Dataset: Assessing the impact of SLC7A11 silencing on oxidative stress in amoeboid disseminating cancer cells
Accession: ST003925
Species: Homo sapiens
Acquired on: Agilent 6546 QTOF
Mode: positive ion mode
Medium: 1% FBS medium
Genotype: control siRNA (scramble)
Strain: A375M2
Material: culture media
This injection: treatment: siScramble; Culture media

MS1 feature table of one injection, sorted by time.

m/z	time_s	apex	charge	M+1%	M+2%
166.071	434	1.1e4	-	-	-
279.072	434	6.5e3	-	-	-
262.163	435	2.2e4	-	-	-
440.139	435	1.3e4	-	-	-
186.075	435	1.0e4	-	-	-
716.207	435	1.0e4	-	-	-
253.578	435	9.4e3	-	-	-
269.108	435	8.0e3	-	-	-
693.226	435	7.3e3	-	-	-
566.841	435	6.7e3	-	-	-
366.590	435	6.6e3	-	-	-
153.039	436	9.9e3	-	-	-
292.124	436	9.4e3	-	-	-
378.174	436	8.9e3	-	-	-
157.096	437	3.8e4	-	-	-
155.080	437	3.0e4	-	-	-
239.032	437	2.0e4	-	-	-
634.983	437	1.7e4	-	-	-
200.119	437	1.4e4	-	-	-
443.043	437	1.3e4	-	-	-
414.994	437	1.3e4	-	-	-
505.160	437	1.3e4	-	-	-
703.125	437	1.2e4	-	-	-
401.007	437	1.1e4	-	-	-
132.065	437	1.1e4	-	-	-
496.967	437	1.0e4	-	-	-
110.974	437	1.0e4	-	-	-
358.195	437	7.6e3	-	-	-
285.036	437	7.4e3	-	-	-
433.166	437	6.5e3	-	-	-
741.071	437	6.2e3	-	-	-
139.085	438	2.3e4	-	-	-
217.117	438	2.1e4	-	-	-
245.147	438	2.1e4	-	-	-
153.065	438	1.2e4	-	-	-
102.054	438	9.2e3	-	-	-
185.091	438	9.1e3	-	-	-
311.119	438	7.7e3	-	-	-
101.070	438	7.7e3	-	-	-
137.070	438	6.6e3	-	-	-
165.025	439	4.1e4	-	-	-
118.016	439	3.3e4	-	-	-
132.043	439	2.2e4	-	-	-
274.037	439	2.2e4	-	-	-
203.080	439	1.6e4	-	-	-
149.047	439	1.4e4	-	-	-
465.965	439	1.4e4	-	-	-
279.099	439	1.1e4	-	-	-
301.081	439	1.0e4	-	-	-
144.101	439	9.2e3	-	-	-
434.210	439	8.8e3	-	-	-
147.014	439	7.9e3	-	-	-
337.146	439	7.0e3	-	-	-
196.124	440	2.9e4	-	-	-
239.112	440	2.5e4	-	-	-
175.085	440	1.7e4	-	-	-
684.197	440	1.3e4	1	28	-
128.015	440	1.2e4	-	-	-
229.153	440	1.1e4	-	-	-
150.054	440	7.0e3	-	-	-
159.041	440	6.3e3	-	-	-
167.080	441	4.3e4	-	-	-
503.207	441	2.9e4	1	29	-
152.056	441	2.8e4	-	-	-
291.099	441	2.6e4	1	15	-
109.004	441	1.6e4	-	-	-
455.026	441	1.1e4	-	-	-
242.131	441	9.4e3	-	-	-
297.099	441	8.7e3	-	-	-
320.094	441	7.9e3	-	-	-
132.010	441	6.8e3	-	-	-
165.029	442	3.1e4	-	-	-
151.060	442	1.8e4	-	-	-
103.020	442	1.4e4	-	-	-
211.142	442	1.4e4	-	-	-
182.056	442	1.3e4	-	-	-
156.010	442	1.2e4	-	-	-
525.128	442	9.5e3	-	-	-
314.083	442	8.6e3	-	-	-
157.080	442	7.7e3	-	-	-
138.984	442	7.5e3	-	-	-
285.019	443	4.5e4	1	16	7
213.039	443	4.2e4	-	-	-
273.106	443	4.0e4	1	17	9
160.022	443	3.2e4	-	-	-
531.085	443	3.2e4	1	28	-
487.015	443	2.6e4	1	16	-
707.048	443	2.2e4	1	21	-
557.119	443	1.7e4	-	-	-
616.254	443	1.6e4	1	34	-
122.026	443	1.5e4	-	-	-
636.945	443	1.4e4	-	-	-
311.053	443	1.3e4	-	-	-
493.138	443	1.2e4	1	33	-
229.062	443	1.2e4	-	-	-
515.110	443	1.1e4	1	40	-
240.082	443	1.1e4	-	-	-
130.031	443	9.9e3	-	-	-
317.069	443	9.8e3	-	-	-
174.057	443	8.4e3	-	-	-
160.030	443	7.9e3	-	-	-
777.150	443	7.4e3	-	-	-
541.141	443	7.3e3	-	-	-
285.031	443	7.2e3	-	-	-
156.047	443	6.7e3	-	-	-
197.988	444	3.1e4	-	-	-
291.037	444	2.9e4	1	12	-
194.102	444	2.1e4	-	-	-
445.005	444	1.6e4	1	24	-
140.999	444	1.3e4	-	-	-
446.994	444	9.9e3	-	-	-
666.237	444	8.6e3	1	48	-
498.929	444	8.4e3	-	-	-
215.137	444	8.2e3	-	-	-
466.989	444	7.2e3	-	-	-
137.045	445	4.0e4	-	-	-
232.076	445	3.8e4	-	-	-
305.083	445	2.5e4	1	13	-
199.096	445	1.7e4	-	-	-
367.123	445	1.5e4	-	-	-
482.963	445	1.4e4	-	-	-
222.068	445	1.1e4	-	-	-
233.083	445	1.0e4	-	-	-
182.011	445	9.9e3	-	-	-
398.201	445	9.7e3	-	-	-
147.078	445	8.9e3	-	-	-
658.239	445	7.9e3	-	-	-
338.108	445	7.0e3	-	-	-
376.891	445	6.8e3	-	-	-
200.928	445	6.2e3	-	-	-
392.119	446	3.7e4	1	21	12
675.291	446	2.7e4	1	46	-
391.114	446	2.2e4	-	-	-
262.114	446	2.0e4	-	-	-
409.125	446	1.7e4	1	22	-
681.254	446	1.1e4	-	-	-
389.104	446	9.8e3	-	-	-
214.927	446	9.5e3	-	-	-
134.059	446	7.7e3	-	-	-
133.063	446	7.4e3	-	-	-
237.083	446	7.2e3	-	-	-
154.047	446	6.6e3	-	-	-
158.959	447	3.7e4	-	-	-
390.879	447	3.0e4	-	-	-
183.111	447	2.9e4	-	-	-
169.096	447	2.9e4	-	-	-
404.167	447	2.6e4	-	-	-
426.149	447	2.2e4	1	17	-
176.970	447	2.0e4	-	-	-
428.826	447	1.3e4	-	-	-
246.933	447	1.0e4	-	-	-
298.868	447	1.0e4	-	-	-
152.068	447	8.5e3	-	-	-
431.106	447	7.9e3	-	-	-
261.093	447	6.9e3	-	-	-
313.136	447	6.8e3	-	-	-
117.930	447	6.4e3	-	-	-
140.949	447	6.1e3	-	-	-
118.920	448	4.9e4	-	-	-
177.101	448	4.2e4	-	-	-
277.078	448	3.5e4	1	15	-
253.114	448	3.3e4	-	-	-
122.095	448	3.2e4	-	-	-
167.091	448	3.2e4	-	-	-
402.621	448	2.3e4	2	33	-
236.898	448	2.2e4	-	-	-
826.214	448	2.1e4	1	39	-
116.940	448	1.7e4	-	-	-
198.072	448	1.7e4	-	-	-
102.925	448	1.5e4	-	-	-
198.939	448	1.5e4	-	-	-
218.938	448	1.3e4	-	-	-
421.594	448	1.2e4	-	-	-
550.146	448	1.0e4	-	-	-
180.929	448	9.4e3	-	-	-
842.179	448	7.9e3	-	-	-
1018.141	448	7.9e3	-	-	-
156.101	448	7.9e3	-	-	-
251.098	448	7.1e3	-	-	-
803.232	448	6.8e3	-	-	-
308.581	448	6.8e3	-	-	-
105.069	448	6.7e3	-	-	-
302.890	448	6.6e3	-	-	-
269.110	448	6.1e3	-	-	-
116.070	449	9.4e3	-	-	-
675.192	449	6.7e3	-	-	-
315.100	449	6.6e3	-	-	-
132.080	450	3.6e4	-	-	-
144.047	450	3.0e4	-	-	-
143.072	450	2.5e4	-	-	-
486.239	450	2.4e4	-	-	-
115.053	450	2.2e4	-	-	-
113.028	450	2.0e4	-	-	-
235.073	450	1.6e4	-	-	-
117.056	450	1.5e4	-	-	-
360.123	450	1.4e4	-	-	-
343.091	450	1.3e4	-	-	-
788.171	450	1.3e4	-	-	-
142.064	450	1.1e4	-	-	-
996.064	450	9.7e3	-	-	-
